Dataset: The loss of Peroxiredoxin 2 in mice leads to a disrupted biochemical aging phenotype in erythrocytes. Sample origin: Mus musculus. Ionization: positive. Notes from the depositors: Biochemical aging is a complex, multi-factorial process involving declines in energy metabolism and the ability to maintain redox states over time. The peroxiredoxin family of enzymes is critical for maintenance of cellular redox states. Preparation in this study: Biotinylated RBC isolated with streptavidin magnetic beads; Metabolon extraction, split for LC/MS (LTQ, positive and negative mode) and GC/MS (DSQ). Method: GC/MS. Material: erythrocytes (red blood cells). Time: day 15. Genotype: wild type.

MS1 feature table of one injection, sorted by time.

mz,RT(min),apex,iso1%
279.5,17.06,7.7e4,-
59.2,17.06,7.5e4,-
81.1,17.06,7.1e4,-
269.1,17.07,6.2e4,-
280.5,17.07,1.4e5,-
264.7,17.07,6.8e4,-
149.4,17.08,7.3e4,-
248.7,17.08,6.3e4,-
325.0,17.09,1.7e5,-
340.1,17.09,8.0e4,-
203.9,17.09,7.8e4,-
105.1,17.09,6.5e4,-
429.2,17.10,1.3e5,-
220.8,17.10,1.3e5,-
97.2,17.11,7.7e4,-
311.2,17.11,7.6e4,-
356.2,17.11,7.0e4,-
268.0,17.11,8.6e4,-
132.1,17.12,6.4e4,-
87.1,17.12,6.9e4,-
115.0,17.13,6.8e4,-
190.6,17.14,1.4e5,-
342.8,17.14,1.2e5,-
324.3,17.14,7.7e4,-
179.2,17.14,7.6e4,-
266.3,17.14,6.5e4,-
95.1,17.14,6.2e4,-
327.1,17.14,1.7e5,-
178.1,17.14,6.6e4,-
134.0,17.14,8.3e4,-
415.1,17.15,1.2e5,33
148.3,17.15,8.1e4,-
401.1,17.15,6.3e4,-
343.1,17.15,1.3e5,-
328.0,17.15,6.6e4,-
95.7,17.16,1.2e5,-
344.0,17.16,6.6e4,-
71.6,17.16,6.6e4,-
119.0,17.16,8.7e4,-
340.3,17.16,7.5e4,-
